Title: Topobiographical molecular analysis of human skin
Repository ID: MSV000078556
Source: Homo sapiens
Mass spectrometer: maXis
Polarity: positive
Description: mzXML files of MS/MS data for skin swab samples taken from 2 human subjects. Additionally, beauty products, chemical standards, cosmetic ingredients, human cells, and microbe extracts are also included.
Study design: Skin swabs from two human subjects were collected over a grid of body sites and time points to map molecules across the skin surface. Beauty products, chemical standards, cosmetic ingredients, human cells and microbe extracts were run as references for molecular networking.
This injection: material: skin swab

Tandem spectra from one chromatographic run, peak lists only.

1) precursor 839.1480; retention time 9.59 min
mz <- c(115.1119, 117.0895, 173.1518, 175.1294, 233.1760, 311.2182, 347.2789, 698.4836, 698.9815, 699.4875, 706.9709, 727.4996, 752.9653, 757.9216, 759.4385, 760.9296, 821.2845, 831.1224, 833.5997, 837.2847, 837.4595, 839.1382)
i <- c(10, 10, 15, 10, 7, 5, 6, 39, 24, 14, 6, 5, 6, 6, 7, 5, 5, 6, 5, 5, 6, 100)

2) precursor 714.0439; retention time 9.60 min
mz <- c(115.1108, 117.0912, 173.1532, 174.1551, 231.1939, 233.1727, 243.1739, 269.7159, 298.7428, 299.2443, 327.7589, 347.2756, 385.7974, 386.3023, 685.0206, 685.5159, 710.0253, 710.5241, 711.0288, 711.5286, 712.0227, 714.0370)
i <- c(16, 8, 34, 8, 21, 22, 11, 17, 18, 9, 19, 8, 8, 10, 9, 11, 42, 78, 65, 33, 17, 100)

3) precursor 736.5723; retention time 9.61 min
mz <- c(115.1128, 173.1494, 227.2038, 266.0521, 283.2616, 292.2198, 324.3308, 579.9338, 583.7896, 698.4841, 698.9891, 699.4880, 699.9891, 700.9850, 714.9755, 733.0208, 733.5125, 734.0212, 734.2037, 734.5306, 735.0147, 736.5668)
i <- c(6, 9, 5, 4, 4, 4, 4, 4, 4, 19, 25, 10, 4, 4, 5, 18, 26, 14, 6, 7, 5, 100)

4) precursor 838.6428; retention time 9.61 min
mz <- c(113.0573, 115.1102, 117.0896, 159.1338, 173.1518, 185.1374, 203.1641, 231.1961, 233.1720, 283.2661, 347.2711, 407.3007, 588.9506, 652.3693, 697.9529, 698.4866, 698.9886, 699.4918, 712.9921, 753.4346, 835.5583, 838.6332)
i <- c(4, 13, 7, 5, 23, 3, 3, 10, 11, 6, 5, 3, 3, 3, 3, 15, 5, 5, 3, 3, 3, 100)

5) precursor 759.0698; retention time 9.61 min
mz <- c(96.9267, 115.0724, 117.0900, 173.1526, 175.1307, 233.1686, 234.1782, 371.2439, 615.4068, 692.8934, 697.4828, 698.4741, 719.9796, 727.5071, 727.9936, 728.5161, 750.0515, 750.5614, 755.5951, 756.4282, 756.6013, 759.0621)
i <- c(7, 11, 9, 19, 10, 8, 11, 7, 8, 7, 8, 9, 9, 12, 9, 9, 10, 8, 7, 9, 8, 100)

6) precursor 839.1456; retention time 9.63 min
mz <- c(99.0799, 115.1103, 116.1168, 117.0908, 118.0957, 141.1110, 173.1519, 174.1560, 175.1311, 231.1962, 233.1715, 347.2768, 603.4100, 616.5062, 698.4971, 727.5084, 728.0080, 728.5134, 830.1108, 836.4814, 837.2476, 839.1378)
i <- c(4, 10, 3, 15, 3, 3, 29, 4, 11, 7, 8, 4, 5, 3, 4, 6, 14, 4, 6, 3, 5, 100)

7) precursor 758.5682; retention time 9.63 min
mz <- c(115.1102, 117.0895, 173.1524, 174.1650, 211.9744, 231.1919, 233.1781, 273.2146, 578.8139, 698.4845, 727.5099, 728.0097, 728.5204, 750.0440, 750.5429, 755.5206, 755.5917, 756.0565, 756.5070, 756.6356, 756.9906, 758.5613)
i <- c(16, 7, 10, 4, 4, 9, 9, 5, 4, 7, 13, 13, 5, 12, 10, 8, 8, 5, 5, 9, 9, 100)

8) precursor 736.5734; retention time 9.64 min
mz <- c(115.1104, 117.0894, 118.0992, 173.1534, 174.1560, 175.1322, 199.1684, 227.1988, 231.1951, 233.1742, 698.4870, 698.9891, 699.4973, 714.0405, 728.0449, 729.5978, 733.0146, 733.5174, 734.0176, 734.5198, 735.0214, 736.5689)
i <- c(5, 4, 1, 4, 1, 3, 1, 2, 2, 1, 1, 1, 1, 1, 1, 1, 11, 14, 10, 3, 4, 100)

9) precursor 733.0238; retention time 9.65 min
mz <- c(115.1118, 117.0899, 173.1509, 175.1318, 233.1714, 309.2788, 336.2723, 387.2159, 698.4900, 699.4753, 699.9990, 714.5515, 724.4987, 728.0596, 728.5151, 728.5367, 729.0107, 729.5131, 729.8448, 730.0208, 730.5456, 733.0162)
i <- c(15, 8, 21, 3, 3, 3, 3, 3, 5, 3, 3, 3, 4, 4, 6, 5, 27, 17, 3, 8, 8, 100)

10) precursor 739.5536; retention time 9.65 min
mz <- c(117.0899, 173.1522, 735.9963, 736.4991, 736.5675, 737.0695, 737.5715, 739.5477)
i <- c(5, 6, 4, 5, 90, 100, 36, 18)

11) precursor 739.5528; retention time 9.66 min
mz <- c(115.1110, 173.1530, 735.9963, 736.4977, 736.5689, 737.0710, 737.5714, 739.5473)
i <- c(4, 6, 5, 6, 100, 88, 48, 22)

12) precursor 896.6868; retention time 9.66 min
mz <- c(108.0863, 115.0730, 115.1113, 117.0905, 137.1061, 173.1529, 175.1303, 176.1366, 231.1941, 233.1722, 289.2375, 291.2159, 389.2549, 425.3127, 505.3292, 563.3819, 679.4572, 727.5095, 728.0065, 728.5144, 811.4667, 896.6775)
i <- c(9, 8, 9, 24, 9, 14, 15, 10, 11, 13, 9, 14, 8, 9, 11, 9, 8, 47, 28, 16, 8, 100)

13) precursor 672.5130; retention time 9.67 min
mz <- c(115.1102, 117.0901, 173.1527, 203.1671, 231.1961, 262.1976, 281.2432, 283.2638, 284.2610, 291.2090, 299.2391, 359.7655, 414.8086, 444.3456, 457.0158, 669.4712, 669.5289, 669.9645, 670.4600, 670.5023, 670.9721, 672.5043)
i <- c(23, 15, 37, 10, 20, 14, 13, 14, 12, 11, 10, 10, 10, 10, 11, 43, 14, 48, 27, 17, 15, 100)

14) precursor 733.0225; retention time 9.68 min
mz <- c(115.1111, 117.0911, 173.1533, 174.1557, 175.1326, 231.1954, 233.1758, 289.2369, 312.7531, 503.2949, 724.5096, 725.0060, 725.5148, 728.0497, 728.5073, 729.0106, 729.5153, 730.0096, 730.0565, 730.5233, 730.5578, 733.0179)
i <- c(13, 11, 12, 2, 5, 5, 4, 2, 2, 3, 4, 3, 2, 3, 5, 24, 16, 9, 4, 4, 4, 100)

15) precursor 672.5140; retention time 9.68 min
mz <- c(115.1117, 173.1528, 175.1325, 214.1548, 231.1909, 241.2014, 269.7146, 283.2578, 290.7299, 291.2169, 327.7639, 359.9466, 489.9151, 496.0421, 500.3777, 626.9727, 668.4880, 669.4564, 669.9655, 670.4703, 670.9623, 672.5059)
i <- c(12, 11, 10, 6, 9, 7, 7, 12, 7, 7, 6, 7, 7, 7, 7, 8, 7, 21, 21, 12, 10, 100)

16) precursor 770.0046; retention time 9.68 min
mz <- c(115.1096, 214.1541, 272.1971, 300.0961, 625.4353, 686.5343, 698.4735, 698.9814, 706.9799, 727.5082, 728.0095, 728.5099, 729.0110, 729.5175, 735.4836, 735.5008, 735.9694, 742.0240, 766.5599, 767.5637, 768.0704, 769.9958)
i <- c(7, 5, 7, 6, 5, 7, 10, 6, 7, 100, 96, 42, 10, 7, 7, 7, 10, 5, 8, 19, 12, 70)

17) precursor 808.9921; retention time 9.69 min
mz <- c(725.0312, 725.5325, 726.0302, 727.5077, 728.0104, 728.5109, 729.0138)
i <- c(12, 13, 9, 100, 75, 25, 14)

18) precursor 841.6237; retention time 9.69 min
mz <- c(115.1112, 116.1135, 117.0920, 173.1520, 185.1348, 231.1943, 233.1727, 369.2673, 727.5073, 728.0040, 728.5087, 729.0145, 756.4827, 756.9791, 770.9997, 830.1276, 838.6345, 838.9131, 839.1370, 839.6389, 839.9587, 841.6152)
i <- c(12, 6, 16, 20, 6, 13, 5, 5, 38, 26, 18, 5, 7, 6, 5, 6, 83, 5, 100, 53, 10, 94)

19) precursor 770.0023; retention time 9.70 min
mz <- c(117.0912, 173.1519, 311.2011, 698.9850, 727.4009, 727.5074, 728.0095, 728.5114, 729.0110, 729.5145, 735.4927, 735.9941, 736.5068, 744.4746, 761.9620, 767.5623, 768.0678, 769.9969)
i <- c(7, 8, 4, 6, 4, 100, 84, 45, 21, 6, 7, 6, 5, 5, 5, 11, 26, 90)

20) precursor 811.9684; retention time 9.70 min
mz <- c(727.5079, 728.0106, 728.5134, 729.0114)
i <- c(96, 100, 60, 13)

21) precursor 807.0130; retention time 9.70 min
mz <- c(722.5492, 723.0577, 723.5574, 725.0299, 725.5312, 726.0311, 727.5077, 728.0102, 728.5098, 729.0130)
i <- c(8, 10, 9, 22, 23, 11, 100, 71, 40, 16)

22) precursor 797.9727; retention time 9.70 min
mz <- c(101.0577, 117.0918, 307.0797, 680.4688, 690.4628, 698.4880, 722.5582, 725.0375, 725.5381, 726.5491, 727.2646, 727.5086, 728.0076, 728.5106, 729.0129, 729.5145, 782.5866, 795.4985, 795.5790, 795.9775, 796.1207, 797.9666)
i <- c(6, 9, 6, 7, 6, 11, 17, 10, 13, 7, 6, 87, 100, 48, 24, 9, 7, 18, 7, 9, 6, 44)

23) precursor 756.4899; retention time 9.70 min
mz <- c(173.1500, 175.1272, 233.1736, 257.0498, 269.2433, 386.9521, 523.3300, 597.9015, 653.3353, 698.4843, 715.0436, 727.5040, 727.7081, 728.0099, 728.5074, 729.0192, 729.5095, 750.0504, 752.6196, 753.5520, 754.0390, 756.4825)
i <- c(7, 5, 4, 4, 4, 5, 5, 4, 4, 5, 5, 100, 4, 53, 16, 5, 5, 4, 6, 7, 12, 42)

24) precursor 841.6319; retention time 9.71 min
mz <- c(115.1124, 117.0899, 173.1534, 185.1334, 231.1940, 233.1767, 298.7339, 371.2379, 725.5254, 727.5102, 728.0099, 728.5126, 729.0048, 729.5317, 757.0206, 838.6341, 838.8937, 839.1388, 839.2369, 839.4390, 839.6405, 839.9595)
i <- c(7, 15, 25, 8, 11, 7, 6, 6, 6, 60, 42, 19, 9, 6, 6, 89, 6, 100, 6, 6, 70, 11)

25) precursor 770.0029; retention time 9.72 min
mz <- c(115.1174, 116.0822, 242.0547, 289.1121, 301.1051, 678.9453, 698.4901, 727.5104, 728.0098, 728.5140, 729.0180, 729.5241, 735.4946, 735.9948, 744.4648, 744.9781, 745.4858, 747.9747, 763.5878, 764.7695, 768.0772, 769.9975)
i <- c(5, 6, 6, 5, 5, 5, 5, 90, 100, 45, 27, 8, 9, 11, 8, 5, 7, 5, 5, 6, 6, 74)

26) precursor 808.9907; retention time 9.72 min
mz <- c(725.0278, 725.5290, 726.0334, 726.5334, 727.5070, 728.0107, 728.5123, 729.0135, 806.9491)
i <- c(13, 13, 11, 6, 100, 75, 33, 17, 4)

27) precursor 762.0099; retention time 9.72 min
mz <- c(115.1153, 173.1488, 174.0735, 229.2045, 309.2788, 356.7667, 714.0440, 726.5029, 726.9220, 727.5083, 728.0096, 728.1157, 728.5098, 728.5772, 729.0129, 729.5144, 732.8681, 735.9959, 741.9980, 746.4615, 759.0644, 762.0071)
i <- c(4, 4, 5, 4, 5, 4, 8, 5, 4, 76, 100, 5, 44, 7, 14, 9, 4, 5, 16, 5, 15, 25)

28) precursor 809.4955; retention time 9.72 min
mz <- c(725.0318, 725.5303, 726.0342, 726.5324, 727.5075, 728.0103, 728.5121, 729.0117, 729.5136, 807.4573)
i <- c(21, 21, 10, 5, 100, 85, 55, 15, 8, 4)

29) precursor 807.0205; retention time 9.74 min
mz <- c(722.5481, 723.0555, 725.0309, 725.5308, 726.0354, 727.5071, 728.0101, 728.5111, 729.0120, 729.5144, 804.5769)
i <- c(12, 10, 38, 19, 9, 100, 82, 29, 11, 4, 4)

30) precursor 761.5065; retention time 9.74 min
mz <- c(173.1527, 202.0833, 327.7668, 726.9377, 727.5072, 727.9233, 728.0118, 728.5060, 729.0164, 729.5198, 738.4921, 738.9996, 741.9934, 742.4938, 743.0104, 757.9952, 758.4743, 758.5629, 758.9929, 759.0462, 761.4984)
i <- c(9, 5, 5, 6, 100, 4, 92, 40, 16, 6, 4, 5, 9, 6, 6, 5, 5, 5, 6, 7, 23)

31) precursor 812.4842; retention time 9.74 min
mz <- c(727.5060, 728.0104, 728.5104, 729.0139, 729.5101, 735.4919, 735.9912, 812.4825)
i <- c(100, 79, 38, 21, 5, 5, 4, 7)

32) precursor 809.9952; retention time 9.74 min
mz <- c(725.0277, 725.5328, 726.0317, 727.5099, 728.0093, 728.5135, 729.0119, 729.5154)
i <- c(14, 12, 9, 100, 85, 31, 12, 7)

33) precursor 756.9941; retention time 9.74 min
mz <- c(357.7886, 714.0422, 714.5606, 717.0068, 717.5325, 727.5081, 727.7917, 728.0097, 728.5112, 730.5341, 753.0626, 753.5427, 754.0620, 754.3582, 756.9854)
i <- c(4, 5, 6, 4, 4, 100, 5, 58, 34, 4, 5, 5, 12, 5, 21)

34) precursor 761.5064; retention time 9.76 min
mz <- c(727.4052, 727.5054, 728.0084, 728.5075, 729.0117, 729.5232, 730.0063, 742.0000, 742.4930, 743.0154, 757.4825, 757.9856, 758.0588, 758.4988, 758.5700, 759.0682, 759.5568, 761.5029)
i <- c(5, 89, 100, 49, 19, 5, 5, 7, 5, 5, 7, 6, 6, 5, 6, 7, 7, 27)

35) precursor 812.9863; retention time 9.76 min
mz <- c(727.5071, 728.0093, 728.5078, 729.0142, 729.5112, 735.4893, 735.9927, 811.4627, 812.9846)
i <- c(100, 90, 57, 25, 5, 5, 6, 7, 8)

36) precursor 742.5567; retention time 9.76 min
mz <- c(714.0337, 739.0445, 739.5474, 740.0485, 740.5500, 741.0547)
i <- c(5, 62, 100, 55, 20, 11)

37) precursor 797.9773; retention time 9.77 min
mz <- c(157.1198, 159.1390, 173.1521, 719.5139, 723.0610, 725.0467, 727.5067, 727.8279, 728.0094, 728.5070, 729.0132, 735.4973, 795.4955, 795.5841, 795.9863, 796.4554, 797.9677)
i <- c(7, 5, 7, 5, 5, 6, 100, 5, 97, 34, 17, 5, 8, 11, 8, 6, 16)

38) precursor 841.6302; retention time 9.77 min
mz <- c(115.1101, 117.0900, 118.0934, 173.1525, 175.1288, 231.1931, 233.1718, 311.2224, 722.5623, 725.0280, 727.5068, 728.0084, 728.5096, 729.0095, 744.4814, 769.9978, 770.4888, 838.6378, 839.0561, 839.1374, 839.6403, 841.6191)
i <- c(8, 9, 7, 22, 6, 11, 8, 6, 6, 6, 40, 46, 31, 11, 6, 8, 11, 57, 6, 100, 62, 70)

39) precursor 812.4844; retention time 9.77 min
mz <- c(727.5074, 728.0090, 728.5087, 729.0132, 729.5121, 733.0167, 735.4946, 812.4829)
i <- c(100, 82, 63, 23, 8, 4, 14, 10)

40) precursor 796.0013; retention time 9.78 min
mz <- c(174.1231, 184.1217, 215.1647, 289.2299, 349.2635, 720.0170, 723.0450, 726.3955, 727.0028, 727.5063, 728.0073, 728.5099, 729.0179, 729.5122, 735.4938, 737.5082, 793.0499, 793.0900, 793.5966, 795.9955)
i <- c(4, 5, 6, 5, 4, 5, 8, 4, 5, 100, 62, 39, 14, 6, 5, 5, 6, 6, 6, 10)

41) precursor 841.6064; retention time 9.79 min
mz <- c(115.0738, 115.1099, 117.0895, 173.1536, 175.1294, 231.1933, 289.2313, 677.4688, 725.5369, 727.5035, 728.0109, 728.5057, 729.0081, 735.5007, 756.4897, 757.9943, 770.4966, 771.0016, 838.6367, 839.1387, 839.6390, 841.6128)
i <- c(8, 11, 13, 17, 8, 11, 8, 7, 7, 54, 57, 37, 11, 9, 10, 8, 7, 11, 100, 82, 58, 77)

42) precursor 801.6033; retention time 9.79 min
mz <- c(115.1128, 157.1232, 173.1528, 175.1288, 722.5485, 723.0566, 723.5578, 724.5403, 725.0287, 725.5338, 727.5087, 728.0063, 728.5101, 729.0139, 735.4951, 735.9943, 770.5085, 797.5880, 798.4799, 799.0615, 799.9706, 801.5936)
i <- c(11, 11, 20, 12, 51, 27, 30, 11, 26, 28, 100, 68, 59, 12, 14, 15, 13, 15, 14, 15, 21, 73)

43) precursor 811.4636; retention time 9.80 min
mz <- c(726.0308, 727.5087, 728.0090, 728.5072, 729.0103, 729.5204, 736.0104, 811.4606)
i <- c(6, 100, 84, 46, 15, 5, 4, 7)

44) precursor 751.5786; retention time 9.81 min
mz <- c(115.1121, 117.0915, 157.1214, 173.1518, 231.1937, 233.1778, 271.9902, 291.2173, 715.0544, 724.4891, 727.4954, 728.0244, 743.0648, 743.5520, 744.0620, 747.5398, 748.0346, 748.4728, 748.5539, 749.0526, 749.7501, 751.5739)
i <- c(6, 7, 4, 14, 5, 5, 4, 7, 6, 5, 7, 9, 6, 5, 6, 11, 7, 5, 6, 8, 5, 100)

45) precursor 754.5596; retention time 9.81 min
mz <- c(115.1113, 159.1375, 173.1543, 175.1336, 233.1732, 714.5500, 727.5073, 728.0096, 728.5093, 743.0657, 744.0573, 750.2254, 750.5737, 751.0768, 751.5737, 752.0746, 752.5737, 754.5525)
i <- c(9, 7, 9, 6, 7, 5, 22, 8, 7, 6, 5, 5, 9, 7, 58, 100, 39, 60)

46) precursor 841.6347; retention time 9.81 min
mz <- c(115.1112, 117.0888, 157.1259, 173.1530, 175.1325, 231.1943, 233.1742, 356.7821, 482.3630, 727.5065, 728.0121, 728.5020, 735.9907, 744.4734, 770.4924, 838.4891, 838.6360, 838.8336, 838.9576, 839.1357, 839.6356, 839.9531)
i <- c(16, 11, 9, 18, 10, 10, 7, 6, 5, 27, 18, 17, 7, 6, 9, 7, 73, 8, 6, 100, 79, 8)

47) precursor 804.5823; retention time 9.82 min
mz <- c(115.1097, 117.0917, 157.1217, 173.1524, 226.9551, 231.1919, 722.5499, 723.0520, 723.5483, 725.0273, 725.5308, 726.0353, 727.5047, 728.0090, 728.5090, 729.0266, 735.4906, 736.9946, 801.6044, 802.1025, 802.6017, 804.5771)
i <- c(8, 9, 14, 11, 8, 8, 53, 18, 22, 38, 34, 21, 100, 90, 33, 11, 14, 10, 33, 44, 33, 39)

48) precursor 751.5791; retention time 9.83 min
mz <- c(115.1107, 117.0903, 157.1288, 159.1382, 173.1528, 174.1545, 175.1291, 231.1949, 233.1758, 347.2802, 405.3150, 482.3673, 615.4767, 714.0333, 717.0112, 727.5020, 743.0577, 743.5588, 744.0589, 748.0477, 748.5478, 751.5740)
i <- c(4, 6, 2, 2, 4, 3, 4, 3, 4, 2, 2, 2, 1, 2, 2, 2, 4, 4, 2, 3, 2, 100)

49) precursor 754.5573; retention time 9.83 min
mz <- c(115.1115, 117.0904, 173.1518, 727.5007, 728.0125, 728.4986, 743.0602, 743.5591, 744.0601, 750.5721, 751.0735, 751.5724, 752.0732, 752.5743, 754.5534)
i <- c(5, 7, 13, 8, 5, 4, 6, 8, 4, 7, 4, 100, 94, 38, 46)

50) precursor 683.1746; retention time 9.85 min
mz <- c(115.1101, 117.0900, 173.1521, 174.1546, 175.1322, 233.1744, 269.7221, 291.2184, 327.7677, 380.3008, 388.2631, 414.8084, 427.2999, 675.5104, 675.8447, 677.1503, 677.4871, 680.5857, 681.1840, 681.4561, 681.5198, 683.1678)
i <- c(30, 25, 22, 14, 12, 25, 25, 13, 11, 11, 11, 11, 11, 27, 24, 22, 19, 15, 100, 13, 96, 60)

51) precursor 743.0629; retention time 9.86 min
mz <- c(115.1101, 117.0882, 159.1365, 173.1511, 231.1951, 233.1734, 241.2013, 269.7195, 270.2226, 289.2345, 298.7352, 654.4990, 706.6413, 714.5317, 739.0419, 739.5480, 740.0506, 740.2139, 740.5490, 741.0453, 741.5294, 743.0587)
i <- c(11, 8, 8, 24, 17, 21, 16, 9, 9, 15, 15, 8, 8, 16, 57, 96, 94, 10, 53, 15, 12, 100)

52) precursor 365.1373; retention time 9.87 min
mz <- c(158.9660, 176.0646, 205.0103, 226.9567, 243.1012, 273.8756, 365.1340)
i <- c(11, 7, 7, 5, 6, 7, 100)

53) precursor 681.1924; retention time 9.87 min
mz <- c(115.1106, 117.0897, 145.0899, 173.1529, 175.1335, 176.1332, 216.9239, 233.1750, 299.7413, 337.1059, 342.2524, 365.1340, 487.3208, 675.4055, 675.5164, 675.8372, 676.1741, 676.5175, 677.1607, 677.4962, 677.8316, 681.1831)
i <- c(12, 16, 9, 21, 20, 10, 9, 12, 9, 9, 8, 9, 13, 9, 12, 17, 18, 12, 10, 25, 12, 100)

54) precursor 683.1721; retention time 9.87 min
mz <- c(101.0934, 115.1102, 117.0909, 173.1531, 175.1299, 176.1438, 233.1751, 235.1782, 269.7140, 270.2161, 327.7557, 330.2440, 414.8275, 675.5083, 675.8491, 676.1827, 676.8384, 677.1601, 677.4963, 681.1819, 681.5209, 683.1721)
i <- c(13, 13, 14, 24, 12, 12, 23, 10, 13, 13, 12, 13, 20, 10, 10, 12, 21, 16, 18, 58, 100, 79)

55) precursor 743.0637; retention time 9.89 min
mz <- c(115.1102, 117.0910, 173.1509, 231.1932, 232.2005, 233.1707, 289.2316, 327.7586, 348.2753, 405.3210, 423.8289, 443.8467, 714.5457, 717.4958, 739.0511, 739.5447, 739.8750, 740.0465, 740.5483, 741.0598, 741.5571, 743.0595)
i <- c(17, 29, 20, 28, 13, 18, 25, 18, 15, 14, 17, 18, 13, 14, 22, 56, 17, 44, 14, 18, 13, 100)

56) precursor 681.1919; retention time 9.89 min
mz <- c(117.0897, 134.1217, 173.1509, 175.1313, 214.1582, 233.1754, 307.7592, 327.7541, 337.1002, 338.0978, 356.7751, 365.1345, 366.1406, 405.1431, 515.8519, 545.7786, 640.7019, 675.8448, 677.1684, 677.4897, 678.7252, 681.1866)
i <- c(62, 43, 95, 70, 43, 43, 43, 48, 82, 57, 59, 75, 66, 46, 54, 45, 46, 79, 68, 46, 48, 100)

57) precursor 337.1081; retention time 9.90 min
mz <- c(141.9838, 184.8848, 211.8962, 240.2295, 243.9043, 252.8749, 254.8652, 272.8801, 280.1027, 290.8822, 300.8849, 308.9005, 326.9102, 335.2005, 337.1039)
i <- c(8, 7, 8, 11, 7, 10, 6, 8, 7, 7, 7, 5, 8, 7, 100)

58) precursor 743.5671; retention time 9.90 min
mz <- c(115.1118, 173.1522, 175.1321, 206.1390, 231.1933, 233.1718, 262.1941, 298.7428, 298.8640, 327.7519, 337.2719, 356.7761, 357.2784, 359.7501, 365.7844, 394.8050, 405.3193, 423.3289, 462.2979, 481.2314, 617.9838, 743.5595)
i <- c(19, 44, 21, 11, 35, 13, 11, 20, 12, 21, 12, 27, 16, 12, 12, 11, 11, 17, 12, 12, 11, 100)

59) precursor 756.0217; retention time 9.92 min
mz <- c(117.0915, 173.1545, 222.1346, 231.1962, 309.2010, 339.2316, 367.2384, 677.4520, 706.4724, 724.4977, 725.0005, 725.4926, 735.4976, 735.9883, 744.5699, 752.0670, 752.5751, 753.0694, 753.5170, 753.5808, 754.0460, 756.0148)
i <- c(12, 16, 11, 9, 10, 8, 13, 8, 14, 23, 25, 14, 23, 25, 8, 27, 70, 18, 24, 11, 100, 68)

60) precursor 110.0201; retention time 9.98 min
mz <- c(90.0059, 90.9007, 92.0034, 98.9591, 99.0118, 99.0303, 100.0132, 110.0169)
i <- c(37, 20, 15, 13, 100, 18, 30, 16)
